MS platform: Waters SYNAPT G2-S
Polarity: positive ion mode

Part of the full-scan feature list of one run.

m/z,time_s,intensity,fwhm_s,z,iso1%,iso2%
176.978,264,1.5e2,19,-,-,-
156.036,266,5.7e2,7,-,-,-
127.949,266,2.0e2,15,-,-,-
158.956,266,1.7e2,5,-,-,-
195.998,266,1.4e2,9,-,-,-
131.075,266,1.0e2,5,-,-,-
145.028,267,2.5e2,7,-,-,-
112.961,267,2.2e2,11,-,-,-
98.978,267,1.7e2,9,-,-,-
270.916,267,1.5e2,6,-,-,-
241.881,267,1.0e2,12,-,-,-
161.005,268,3.4e2,5,-,-,-
168.949,268,2.4e2,7,-,-,-
140.086,268,1.5e2,10,-,-,-
116.021,268,1.5e2,21,-,-,-
282.902,268,1.4e2,6,-,-,-
219.894,268,9.2e1,9,-,-,-
136.925,268,3.8e2,8,-,-,-
125.979,268,3.7e2,9,-,-,-
138.981,268,2.3e2,18,-,-,-
141.928,268,2.1e2,10,-,-,-
199.144,268,1.7e2,15,-,-,-
219.047,268,1.1e2,7,-,-,-
164.122,268,9.0e1,4,-,-,-
140.996,268,3.4e2,17,-,-,-
143.034,268,1.3e2,9,-,-,-
179.058,269,2.3e2,21,-,-,-
168.992,269,1.1e2,9,-,-,-
191.137,270,6.3e2,49,-,-,-
209.934,270,2.1e2,8,-,-,-
174.142,270,2.0e2,7,-,-,-
158.091,270,1.7e2,13,-,-,-
181.928,270,1.6e2,5,-,-,-
293.109,270,1.1e2,7,-,-,-
218.135,271,5.1e2,20,-,-,-
192.944,271,3.0e2,5,-,-,-
190.929,271,2.7e2,8,-,-,-
93.967,271,1.7e2,8,-,-,-
85.021,271,1.6e2,5,-,-,-
86.946,271,1.5e2,11,-,-,-
102.005,272,5.1e2,7,-,-,-
429.245,272,2.7e2,34,-,-,-
114.965,272,2.2e2,17,-,-,-
121.964,272,1.9e2,7,-,-,-
170.092,272,1.4e2,4,-,-,-
312.326,272,1.3e2,16,-,-,-
229.139,272,3.2e2,4,-,-,-
142.959,272,3.1e2,6,-,-,-
246.859,272,3.0e2,12,-,-,-
214.137,272,2.1e2,12,-,-,-
166.952,272,2.0e2,12,-,-,-
126.980,273,2.9e2,17,-,-,-
174.123,273,2.2e2,9,-,-,-
279.862,273,1.2e2,6,-,-,-
197.125,274,2.8e2,4,-,-,-
195.907,274,3.5e2,9,-,-,-
209.976,274,2.4e2,8,-,-,-
133.078,274,1.5e2,9,-,-,-
124.964,274,1.3e2,4,-,-,-
229.137,275,3.4e2,6,-,-,-
170.090,275,2.0e2,6,-,-,-
182.186,275,1.9e2,10,-,-,-
204.119,275,1.8e2,10,-,-,-
90.970,275,1.8e2,21,-,-,-
122.090,276,2.0e2,18,-,-,-
110.001,276,1.8e2,10,-,-,-
144.986,276,1.7e2,10,-,-,-
89.063,276,1.6e2,18,-,-,-
204.961,276,1.6e2,11,-,-,-
103.032,279,5.9e2,5,-,-,-
125.979,279,4.8e2,8,-,-,-
118.079,279,4.3e2,8,-,-,-
136.915,279,2.2e2,9,-,-,-
155.969,279,1.6e2,11,-,-,-
189.037,279,1.4e2,9,-,-,-
101.957,279,1.0e2,14,-,-,-
161.089,279,4.3e2,7,-,-,-
152.973,279,1.6e2,15,-,-,-
236.936,279,1.5e2,4,-,-,-
199.175,280,3.3e2,12,-,-,-
135.073,280,2.5e2,10,-,-,-
181.927,280,1.8e2,6,-,-,-
214.138,281,2.0e2,5,-,-,-
190.924,281,1.4e2,4,-,-,-
224.909,281,1.3e2,8,-,-,-
151.916,282,3.0e2,4,-,-,-
413.269,282,2.9e2,6,-,-,-
127.949,282,1.0e2,4,-,-,-
111.961,282,3.8e2,4,-,-,-
171.147,282,3.4e2,4,-,-,-
125.100,282,2.1e2,6,-,-,-
145.028,282,2.1e2,12,-,-,-
178.116,282,1.6e2,3,-,-,-
114.999,282,1.3e2,3,-,-,-
161.126,282,1.3e2,6,-,-,-
131.076,282,1.2e2,5,-,-,-
170.971,283,3.6e2,4,-,-,-
181.103,283,2.8e2,5,-,-,-
194.002,283,2.2e2,5,-,-,-
208.129,283,2.0e2,4,-,-,-
